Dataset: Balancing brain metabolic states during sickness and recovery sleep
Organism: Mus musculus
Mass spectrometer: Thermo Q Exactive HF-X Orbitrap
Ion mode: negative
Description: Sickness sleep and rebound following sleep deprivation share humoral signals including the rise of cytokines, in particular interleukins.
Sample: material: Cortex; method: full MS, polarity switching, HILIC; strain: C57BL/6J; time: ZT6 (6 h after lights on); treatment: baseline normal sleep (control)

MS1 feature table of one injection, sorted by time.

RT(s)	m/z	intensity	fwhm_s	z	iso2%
915	252.9340	4.3e5	154	-	-
917	174.9636	3.8e5	10	-	-
919	174.9382	9.8e5	5	-	-
922	138.0196	3.8e6	7	-	-
923	89.0244	1.1e6	8	-	-
924	128.0352	2.8e6	18	-	-
924	174.9761	8.8e5	17	-	-
925	219.1754	2.8e6	92	-	-
926	129.0920	2.3e6	15	-	-
926	174.9368	8.0e5	9	-	-
926	158.9252	4.1e5	12	-	-
926	165.0408	4.0e5	24	-	-
928	138.0196	3.7e6	11	-	-
928	89.0244	1.1e6	16	-	-
929	157.1233	4.2e6	17	-	-
929	176.9607	1.9e6	7	-	-
929	174.9522	1.3e6	36	-	-
930	726.7949	2.4e6	105	-	-
930	392.8769	1.6e6	116	1	-
930	374.8662	9.2e5	111	-	-
930	902.7584	4.0e5	53	-	-
931	166.9936	1.2e6	5	-	-
931	93.0013	8.2e5	80	-	-
934	174.9636	3.5e5	8	-	-
935	78.9590	3.5e6	6	-	-
935	176.9607	1.8e6	6	-	-
937	234.9358	6.9e5	65	-	-
937	713.8411	3.1e5	20	-	-
938	138.0196	4.0e6	5	-	-
939	101.0607	4.1e6	20	-	-
939	801.8228	4.3e5	17	-	-
939	135.9450	3.2e5	105	-	-
940	121.0294	4.2e6	36	-	-
940	157.1233	4.0e6	16	-	-
940	94.9903	2.7e6	23	-	-
940	724.8323	7.9e5	7	-	-
941	548.8667	4.0e6	9	1	3
941	87.0451	3.2e6	22	-	-
941	129.0920	2.3e6	57	-	-
941	636.8492	3.0e5	6	-	-
942	570.8487	2.4e6	6	1	-
942	746.8139	8.2e5	6	-	-
942	768.7958	5.4e5	6	-	-
942	735.8227	3.9e5	5	-	-
942	647.8404	3.5e5	6	-	-
942	559.8578	3.2e5	5	-	-
943	394.8843	3.6e6	7	1	3
943	128.0352	2.6e6	30	-	-
943	258.9129	2.1e6	3	-	-
943	592.8310	1.8e6	6	-	-
943	96.9695	1.7e6	26	-	-
943	234.9234	1.2e6	62	-	-
943	162.9600	6.3e5	3	-	-
943	790.7786	4.3e5	5	-	-
943	680.8134	3.5e5	5	-	-
943	658.8312	3.4e5	5	-	-
944	416.8665	4.0e6	6	1	-
944	636.7950	1.3e6	6	-	-
944	614.8129	1.1e6	7	-	-
944	427.8575	7.6e5	6	-	-
946	438.8484	2.2e6	7	-	-
946	166.9573	9.0e5	5	-	-
946	548.8129	5.5e5	5	-	-
946	559.8037	5.1e5	5	-	-
946	680.7591	4.9e5	6	-	-
946	570.7948	4.8e5	6	-	-
946	537.8217	4.7e5	5	-	-
946	339.8752	4.1e5	6	-	-
946	328.8844	3.3e5	6	-	-
946	647.7869	3.1e5	5	-	-
946	317.8933	3.0e5	5	-	-
947	460.8306	1.6e6	6	-	-
947	392.8577	1.1e6	5	-	-
947	403.8484	8.2e5	6	-	-
947	535.7948	7.6e5	5	-	-
947	471.8213	6.3e5	5	-	-
947	291.8990	6.0e5	6	-	-
947	359.8718	6.0e5	5	-	-
947	500.8230	5.7e5	7	-	-
947	702.7416	5.4e5	5	-	-
947	588.7772	5.3e5	6	-	-
947	478.8408	5.2e5	6	-	-
947	482.8124	5.1e5	6	-	-
947	524.8036	5.1e5	5	-	-
947	544.8131	4.7e5	7	-	-
947	546.7859	4.5e5	5	-	-
947	412.8539	4.2e5	5	-	-
947	603.7677	3.8e5	5	-	-
947	350.8663	3.5e5	6	-	-
947	592.7772	3.3e5	5	-	-
947	423.8449	3.3e5	6	-	-
947	614.7587	3.0e5	5	-	-
947	656.7506	2.7e5	5	-	-
948	399.8488	1.9e6	7	-	-
948	346.8667	1.5e6	7	-	-
948	388.8580	1.5e6	6	-	-
948	335.8758	1.2e6	6	-	-
948	531.7948	1.0e6	5	-	-
948	467.8217	1.0e6	5	-	-
948	478.8127	9.2e5	5	-	-
948	584.7774	8.5e5	6	-	-
948	456.8309	8.2e5	6	-	-
948	366.8629	7.5e5	6	-	-
948	414.8395	7.0e5	6	-	-
948	520.8039	6.9e5	5	-	-
948	599.7680	5.4e5	5	-	-
948	604.7735	5.2e5	5	-	-
948	566.7950	5.2e5	6	-	-
948	498.8089	3.8e5	5	-	-
948	377.8670	3.6e5	6	-	-
948	302.8898	3.3e5	7	-	-
948	282.8937	3.1e5	6	-	-
949	452.8312	1.8e6	7	-	-
949	505.8131	1.7e6	6	-	-
949	558.7954	1.5e6	7	-	-
949	140.9780	1.5e6	5	-	-
949	472.8273	1.4e6	7	-	-
949	419.8452	1.4e6	7	-	-
949	525.8095	1.2e6	6	-	-
949	637.7597	5.3e5	6	-	-
949	600.7869	4.4e5	7	-	-
949	690.7417	4.4e5	5	-	-
949	551.7912	3.7e5	5	-	-
949	573.7863	3.5e5	6	-	-
949	657.7558	3.5e5	5	-	-
949	743.7243	2.8e5	6	-	-
950	426.8493	3.2e6	19	-	-
950	393.8634	3.2e6	19	-	-
950	373.8672	3.0e6	19	-	-
950	78.9588	2.7e6	7	-	-
950	479.8316	2.6e6	17	-	-
950	206.9497	2.6e6	5	-	-
950	446.8457	2.5e6	17	-	-
950	340.8812	2.2e6	20	-	-
950	320.8857	1.3e6	21	-	-
950	664.7606	1.0e6	7	-	-
950	611.7779	8.2e5	7	-	-
950	631.7742	8.0e5	6	-	-
950	770.7251	6.9e5	6	-	-
950	717.7427	5.7e5	6	-	-
950	578.7918	5.7e5	6	-	-
950	627.7876	5.3e5	17	-	-
950	678.0902	4.3e5	5	-	-
950	737.7384	3.8e5	7	-	-
950	684.7566	3.8e5	6	-	-
950	660.7706	3.6e5	6	-	-
950	790.7209	3.5e5	7	-	-
950	735.4045	2.9e5	5	-	-
950	766.7342	2.8e5	6	-	-
950	394.3652	2.8e5	19	-	-
950	427.3511	2.7e5	17	-	-
951	585.7962	1.8e6	17	-	-
951	521.8229	1.3e6	18	-	-
951	552.8102	9.4e5	18	-	-
951	499.8279	9.3e5	17	-	-
951	532.8138	6.8e5	13	-	-
951	753.4040	5.2e5	6	-	-
951	797.7254	4.6e5	16	-	-
951	647.4395	4.6e5	7	-	-
951	718.0825	3.3e5	10	-	-
951	480.3332	2.9e5	8	-	-
951	759.7342	2.7e5	7	-	-
952	638.7787	1.5e6	16	-	-
952	630.1181	5.3e5	15	-	-
952	817.7218	3.8e5	11	-	-
952	788.7260	3.2e5	8	-	-
952	612.1174	3.2e5	15	-	-
952	468.8406	3.0e5	16	-	-
953	157.1233	3.7e6	15	-	-
953	93.0345	3.7e6	24	-	-
953	138.0196	3.6e6	31	-	-
953	145.9834	2.6e6	6	-	-
953	691.7610	1.1e6	17	-	-
953	658.7755	9.5e5	22	-	-
953	711.7572	9.4e5	16	-	-
953	731.4129	4.4e5	8	-	-
953	850.7080	4.0e5	8	-	-
953	100.9935	3.6e5	7	-	-
953	198.9428	2.8e5	28	-	-
955	749.4136	7.3e5	7	-	-
955	764.7395	6.4e5	15	-	-
955	643.4489	5.4e5	10	-	-
955	678.7705	4.8e5	17	-	-
955	707.7705	3.1e5	12	-	-
956	665.4398	7.8e5	11	-	-
956	700.7610	7.2e5	15	-	-
956	736.0831	6.8e5	13	-	-
956	837.3781	2.7e5	9	-	-
957	73.0294	1.7e6	18	-	-
957	738.7581	1.7e6	12	1	-
957	771.7439	1.5e6	12	-	-
957	791.7401	1.0e6	15	1	-
957	683.4402	1.0e6	12	-	-
957	732.0927	8.5e5	11	-	-
957	789.4051	7.6e5	9	-	-
957	897.7048	5.6e5	12	-	-
957	256.9267	5.2e5	13	-	-
957	560.3158	5.1e5	15	-	-
957	100.9874	5.0e5	17	-	-
957	696.7706	4.9e5	11	-	-
957	771.4046	4.7e5	15	-	-
957	714.0916	3.9e5	10	-	-
957	334.8839	3.9e5	9	-	-
957	820.0565	3.7e5	8	-	-
957	661.4491	3.5e5	10	-	-
957	186.9721	3.4e5	13	-	-
957	873.3789	3.3e5	9	-	-
957	859.3687	3.0e5	8	-	-
957	732.4273	2.8e5	10	-	-
957	166.9754	2.8e5	8	-	-
958	665.7795	3.2e6	13	1	-
958	364.8772	3.1e6	21	-	-
958	824.7266	2.8e6	12	1	-
958	685.7754	2.7e6	12	1	-
958	430.8489	2.5e6	21	-	-
958	632.7933	2.5e6	12	-	-
958	164.9642	1.6e6	13	-	-
958	348.3874	1.5e6	11	2	-
958	930.6912	1.1e6	13	1	-
958	287.8993	9.4e5	19	-	-
958	654.7884	9.2e5	11	-	-
958	744.7435	8.5e5	17	-	-
958	767.4146	6.8e5	8	-	-
958	188.9340	5.7e5	6	-	-
958	234.9172	4.9e5	11	-	-
958	754.4180	4.8e5	8	-	-
958	860.0483	4.7e5	10	-	-
958	83.7258	4.5e5	12	-	-
958	719.2635	4.4e5	8	2	-
958	772.2460	4.1e5	8	-	-
958	188.9438	4.0e5	13	-	-
958	739.2596	3.6e5	11	2	-
958	362.8765	3.1e5	7	-	-
958	294.9128	3.1e5	8	-	-
958	736.4176	3.0e5	13	-	-
958	912.6906	2.9e5	7	-	-
958	362.8911	2.8e5	12	-	-
959	145.9834	4.1e6	6	-	-
959	718.7618	3.8e6	12	-	-
959	579.8109	3.3e6	13	1	-
959	559.8145	3.1e6	12	-	-
959	546.8249	3.0e6	11	1	-
959	453.8501	1.8e6	11	-	-
959	162.9566	1.6e6	12	-	-
959	280.9208	1.4e6	21	-	-
959	368.3835	1.4e6	10	2	-
959	162.9427	1.0e6	13	-	-
959	666.2815	7.5e5	11	-	-
959	342.8952	6.0e5	24	-	-
959	162.9551	5.9e5	15	-	-
959	686.2772	5.8e5	9	2	-
959	784.7354	5.7e5	13	-	-
959	844.7222	5.5e5	13	-	-
959	806.7260	5.5e5	11	-	-
959	73.7268	5.3e5	11	-	-
959	84.9906	5.0e5	16	-	-
959	296.9191	4.7e5	12	-	-
959	447.3474	4.0e5	16	-	-
959	400.8524	3.9e5	10	-	-
959	825.2279	3.2e5	9	2	-
959	402.8833	2.9e5	8	-	-
959	601.8057	2.8e5	10	-	-
959	310.9351	2.8e5	12	-	-
960	536.8135	1.4e6	21	-	-
960	605.7927	1.1e6	17	-	-
960	190.9549	9.5e5	13	-	-
960	754.0833	9.4e5	11	-	-
960	250.9396	8.1e5	13	-	-
960	295.4051	7.7e5	11	-	-
960	802.7361	6.6e5	10	-	-
960	613.2984	6.0e5	12	2	-
960	100.0016	4.9e5	13	-	-
960	633.2949	4.7e5	11	-	-
960	404.8696	4.7e5	12	-	-
960	652.7897	4.5e5	9	-	-
960	100.2181	4.4e5	12	-	-
960	683.7739	3.9e5	7	-	-
960	73.7274	3.7e5	12	-	-
960	594.7965	3.4e5	16	-	-
960	280.8947	2.9e5	17	-	-
960	648.1188	2.8e5	10	-	-
960	908.7063	2.8e5	8	-	-
961	236.9311	3.6e6	26	-	-
961	202.9525	3.2e6	11	-	-
961	324.8847	2.9e6	22	-	-
961	124.0014	2.1e6	17	-	-
961	484.8503	1.9e6	10	-	-
961	314.8998	1.8e6	12	-	-
961	470.8415	1.7e6	21	-	-
961	356.9039	1.7e6	11	-	-
961	401.3694	1.6e6	12	-	-
961	526.8286	1.3e6	10	-	-
961	246.9423	1.1e6	10	-	-
961	101.9889	9.5e5	17	-	-
961	378.8858	6.7e5	11	-	-
961	302.9028	6.7e5	17	-	-
961	204.9706	5.7e5	11	-	-
961	83.7250	5.5e5	12	-	-
961	146.9796	5.3e5	17	-	-
961	122.9701	5.3e5	12	-	-
961	642.7785	5.1e5	20	-	-
961	420.8642	3.9e5	11	-	-
961	838.0571	3.8e5	12	-	-
961	100.2191	3.8e5	11	-	-
961	270.9424	3.8e5	11	-	-
961	67.2319	3.3e5	11	-	-
961	386.8592	3.2e5	20	-	-
961	144.9715	3.0e5	17	-	-
961	303.9089	3.0e5	13	-	-
961	67.2325	2.9e5	11	-	-
961	338.8978	2.8e5	20	-	-
961	389.8772	2.8e5	9	-	-
962	298.9054	2.6e6	21	-	-
962	94.9903	2.5e6	11	-	-
962	580.3126	5.6e5	12	-	-
962	150.9624	4.2e5	13	-	-
962	122.9572	3.6e5	12	-	-
962	228.9404	3.4e5	8	-	-
962	374.3688	3.1e5	18	-	-
962	166.9616	2.8e5	12	-	-
963	100.9836	5.2e5	15	-	-
965	182.9312	2.2e6	4	-	-
965	587.7980	7.0e5	6	-	-
965	693.7626	5.5e5	7	-	-
965	100.9934	4.8e5	13	-	-
965	662.7757	2.9e5	4	-	-
965	706.0866	2.7e5	8	-	-
966	157.1233	3.6e6	4	-	-
966	87.0451	2.9e6	17	-	-
966	160.9493	2.5e6	4	-	-
966	408.8548	2.0e6	7	-	-
966	355.8727	1.8e6	7	-	-
966	673.7663	8.8e5	6	-	-
966	620.7838	8.5e5	6	-	-
966	381.8543	6.3e5	7	-	-
966	487.8187	6.0e5	6	-	-
966	454.8326	6.0e5	6	-	-
966	726.7480	5.8e5	6	-	-
966	567.8014	5.7e5	7	-	-
966	640.7808	5.2e5	7	-	-
966	746.7447	3.6e5	4	-	-
966	646.7657	2.8e5	4	-	-
966	409.3564	2.8e5	7	-	-
966	699.7489	2.8e5	6	-	-
966	613.7793	2.7e5	4	-	-
967	375.8689	1.9e6	7	-	-
967	456.8345	1.7e6	7	-	-
967	522.8062	9.2e5	8	-	-
967	628.7711	7.9e5	6	-	-
967	401.8504	7.8e5	6	-	-
967	434.8362	6.9e5	7	-	-
967	562.7988	5.2e5	9	-	-
967	734.7359	5.0e5	4	-	-
967	500.8242	4.3e5	8	-	-
967	593.7830	4.1e5	4	-	-
967	461.8371	3.9e5	8	-	-
967	352.8681	3.8e5	8	-	-
967	100.9878	3.1e5	15	-	-
967	840.7001	3.1e5	6	-	-
968	112.0515	1.3e6	55	-	-
968	363.8596	8.0e5	4	-	-
968	288.8955	7.6e5	7	-	-
968	156.9518	7.0e5	4	-	-
968	383.8560	6.3e5	4	-	-
968	284.8983	5.9e5	8	-	-
968	446.8231	5.6e5	7	-	-
968	442.8236	4.9e5	4	-	-
968	495.8055	4.6e5	4	-	-
968	409.8374	3.6e5	4	-	-
968	469.8241	3.1e5	4	-	-
968	486.8156	2.9e5	6	-	-
969	432.8157	2.3e6	6	-	-
969	472.8084	9.9e5	4	-	-
969	424.8289	7.5e5	4	-	-
969	538.7802	6.7e5	6	-	-
969	340.8587	6.3e5	7	-	-
969	380.8513	5.5e5	8	-	-
969	180.9321	5.0e5	7	-	-
969	314.8796	3.8e5	8	-	-
969	222.9238	3.5e5	10	-	-
969	266.9137	3.3e5	7	-	-
969	578.7733	3.1e5	6	-	-
970	326.8514	3.6e6	7	-	-
970	78.9590	2.7e6	6	-	-
970	366.8438	2.3e6	6	-	-
970	274.8870	1.6e6	7	-	-
970	488.7824	6.0e5	4	-	-
970	328.8496	5.3e5	6	-	-
970	554.7541	5.1e5	4	-	-
970	396.8251	4.7e5	6	-	-
970	450.7876	3.1e5	5	-	-
970	462.7974	2.9e5	4	-	-
971	121.0294	3.8e6	20	-	-
971	157.1233	3.6e6	10	-	-
971	200.9419	2.0e6	9	-	-
971	448.7898	1.8e6	6	-	-
971	382.8179	1.8e6	6	-	-
971	166.9936	1.4e6	115	-	-
971	161.9574	7.3e5	9	-	-
971	244.9316	6.9e5	9	-	-
